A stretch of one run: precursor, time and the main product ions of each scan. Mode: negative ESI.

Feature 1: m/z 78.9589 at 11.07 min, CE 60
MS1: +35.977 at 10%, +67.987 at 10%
| m/z | rel. int. |
|---|---|
| 78.9591 | 100 |

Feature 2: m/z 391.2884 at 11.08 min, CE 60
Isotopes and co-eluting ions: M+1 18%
| m/z | rel. int. |
|---|---|
| 358.1450 | 4 |
| 351.9821 | 4 |
| 254.9267 | 43 |
| 186.9391 | 52 |
| 128.8436 | 3 |
| 112.9858 | 9 |
| 101.8778 | 3 |
| 96.9599 | 5 |
| 78.9591 | 100 |
| 70.0660 | 3 |

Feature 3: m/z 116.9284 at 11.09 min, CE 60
| m/z | rel. int. |
|---|---|
| 116.9286 | 100 |
| 100.9259 | 6 |
| 99.9259 | 85 |

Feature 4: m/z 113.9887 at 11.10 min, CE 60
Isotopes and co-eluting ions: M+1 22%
| m/z | rel. int. |
|---|---|
| 113.9890 | 4 |
| 97.9312 | 2 |
| 69.9992 | 94 |
| 68.9958 | 100 |

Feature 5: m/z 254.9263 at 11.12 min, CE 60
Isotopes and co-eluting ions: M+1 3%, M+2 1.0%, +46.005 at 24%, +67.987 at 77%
| m/z | rel. int. |
|---|---|
| 186.9392 | 29 |
| 78.9591 | 100 |

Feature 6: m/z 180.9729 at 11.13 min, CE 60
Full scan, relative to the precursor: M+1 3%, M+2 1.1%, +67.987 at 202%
| m/z | rel. int. |
|---|---|
| 112.9857 | 55 |
| 86.9864 | 23 |
| 68.9958 | 100 |

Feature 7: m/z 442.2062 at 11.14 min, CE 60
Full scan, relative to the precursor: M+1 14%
| m/z | rel. int. |
|---|---|
| 442.2065 | 100 |
| 378.9319 | 4 |
| 343.9931 | 4 |
| 333.1732 | 4 |
| 255.1587 | 8 |
| 239.1272 | 3 |
| 199.8159 | 4 |
| 176.8818 | 3 |
| 176.0297 | 4 |
| 168.8851 | 3 |
| 154.9766 | 4 |
| 146.1581 | 4 |
| 102.9568 | 7 |
| 96.0892 | 3 |
| 94.9625 | 3 |
| 78.9590 | 9 |
| 65.9985 | 10 |
| 62.9256 | 3 |

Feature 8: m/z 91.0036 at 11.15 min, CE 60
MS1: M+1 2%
| m/z | rel. int. |
|---|---|
| 70.7726 | 90 |
| 59.9537 | 100 |
| 59.9471 | 99 |
| 51.7408 | 91 |

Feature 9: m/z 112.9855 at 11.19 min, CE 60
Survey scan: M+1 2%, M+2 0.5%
| m/z | rel. int. |
|---|---|
| 112.9856 | 2 |
| 68.9958 | 100 |

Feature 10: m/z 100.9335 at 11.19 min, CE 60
| m/z | rel. int. |
|---|---|
| 100.9337 | 100 |
| 83.9309 | 18 |

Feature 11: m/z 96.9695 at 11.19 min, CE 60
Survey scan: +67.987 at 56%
| m/z | rel. int. |
|---|---|
| 96.9697 | 9 |
| 78.9591 | 100 |

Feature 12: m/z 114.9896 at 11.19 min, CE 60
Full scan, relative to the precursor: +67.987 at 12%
| m/z | rel. int. |
|---|---|
| 99.9258 | 9 |
| 97.9314 | 10 |
| 69.9990 | 3 |
| 68.9958 | 100 |

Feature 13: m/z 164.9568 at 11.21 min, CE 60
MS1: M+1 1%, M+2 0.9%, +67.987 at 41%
| m/z | rel. int. |
|---|---|
| 96.9697 | 49 |
| 78.9591 | 100 |

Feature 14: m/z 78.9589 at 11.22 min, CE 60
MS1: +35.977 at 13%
| m/z | rel. int. |
|---|---|
| 78.9591 | 100 |
| 62.9641 | 1 |

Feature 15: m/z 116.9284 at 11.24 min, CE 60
| m/z | rel. int. |
|---|---|
| 116.9286 | 100 |
| 100.9260 | 8 |
| 99.9259 | 94 |

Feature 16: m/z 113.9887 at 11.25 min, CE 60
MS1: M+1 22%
| m/z | rel. int. |
|---|---|
| 113.9891 | 4 |
| 97.9313 | 3 |
| 69.9992 | 97 |
| 68.9958 | 100 |

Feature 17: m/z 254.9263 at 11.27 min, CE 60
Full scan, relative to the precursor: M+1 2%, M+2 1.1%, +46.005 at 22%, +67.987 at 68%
| m/z | rel. int. |
|---|---|
| 186.9391 | 34 |
| 112.9859 | 2 |
| 78.9591 | 100 |

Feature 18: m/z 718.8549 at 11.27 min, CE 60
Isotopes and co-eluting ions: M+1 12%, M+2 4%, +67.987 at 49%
| m/z | rel. int. |
|---|---|
| 611.5483 | 4 |
| 463.7740 | 4 |
| 310.9316 | 7 |
| 242.9434 | 53 |
| 203.2297 | 3 |
| 199.0476 | 4 |
| 174.9562 | 100 |
| 146.9613 | 65 |
| 143.8502 | 3 |
| 120.9619 | 4 |
| 118.9664 | 30 |
| 117.0910 | 3 |
| 112.9859 | 8 |
| 83.8735 | 3 |
| 78.9166 | 3 |
| 69.0867 | 3 |
| 68.9959 | 3 |

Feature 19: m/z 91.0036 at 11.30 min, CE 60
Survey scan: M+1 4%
| m/z | rel. int. |
|---|---|
| 74.2684 | 100 |
| 52.0554 | 90 |

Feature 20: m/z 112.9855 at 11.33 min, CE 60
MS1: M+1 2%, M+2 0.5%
| m/z | rel. int. |
|---|---|
| 112.9856 | 3 |
| 68.9958 | 100 |

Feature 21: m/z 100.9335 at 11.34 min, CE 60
| m/z | rel. int. |
|---|---|
| 100.9337 | 100 |
| 83.9309 | 18 |

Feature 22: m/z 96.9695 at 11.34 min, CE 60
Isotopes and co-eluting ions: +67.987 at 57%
| m/z | rel. int. |
|---|---|
| 96.9697 | 9 |
| 78.9591 | 100 |

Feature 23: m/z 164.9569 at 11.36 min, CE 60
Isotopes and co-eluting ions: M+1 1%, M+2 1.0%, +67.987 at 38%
| m/z | rel. int. |
|---|---|
| 96.9697 | 55 |
| 78.9591 | 100 |

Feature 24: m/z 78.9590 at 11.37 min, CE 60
| m/z | rel. int. |
|---|---|
| 78.9591 | 100 |
| 62.9642 | 1 |

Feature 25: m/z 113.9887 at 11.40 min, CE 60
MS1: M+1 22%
| m/z | rel. int. |
|---|---|
| 113.9890 | 4 |
| 97.9311 | 2 |
| 69.9992 | 93 |
| 68.9958 | 100 |

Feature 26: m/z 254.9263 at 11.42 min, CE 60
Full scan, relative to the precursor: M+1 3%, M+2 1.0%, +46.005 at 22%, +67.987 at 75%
| m/z | rel. int. |
|---|---|
| 186.9392 | 33 |
| 112.9858 | 2 |
| 78.9591 | 100 |

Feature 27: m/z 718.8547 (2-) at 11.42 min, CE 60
| m/z | rel. int. |
|---|---|
| 926.2320 | 2 |
| 689.8328 | 2 |
| 596.4824 | 3 |
| 524.2612 | 3 |
| 468.8393 | 3 |
| 381.1167 | 2 |
| 379.2091 | 3 |
| 350.8674 | 2 |
| 334.4025 | 3 |
| 310.9315 | 18 |
| 282.8844 | 3 |
| 266.2091 | 2 |
| 242.9437 | 60 |
| 207.3540 | 3 |
| 174.9562 | 100 |
| 160.9766 | 3 |
| 148.9568 | 3 |
| 146.9613 | 68 |
| 118.9665 | 19 |
| 112.9858 | 6 |
| 107.4483 | 2 |

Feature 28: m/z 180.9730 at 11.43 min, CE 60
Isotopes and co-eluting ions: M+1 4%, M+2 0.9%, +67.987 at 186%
| m/z | rel. int. |
|---|---|
| 112.9857 | 49 |
| 86.9865 | 21 |
| 68.9958 | 100 |

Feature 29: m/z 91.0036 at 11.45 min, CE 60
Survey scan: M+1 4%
| m/z | rel. int. |
|---|---|
| 64.2751 | 97 |
| 60.8498 | 100 |
| 57.6232 | 87 |
| 55.2299 | 100 |

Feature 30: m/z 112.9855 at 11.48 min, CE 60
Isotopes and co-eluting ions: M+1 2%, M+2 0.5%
| m/z | rel. int. |
|---|---|
| 112.9856 | 2 |
| 68.9958 | 100 |

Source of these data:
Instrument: Thermo Q Exactive Orbitrap
This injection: method: negative mode; run type: pooled QC; material: Plant; chromatography: Reversed phase; ACQUITY UPLC BEH C18 (100 x 2.1mm,1.7um)
Title: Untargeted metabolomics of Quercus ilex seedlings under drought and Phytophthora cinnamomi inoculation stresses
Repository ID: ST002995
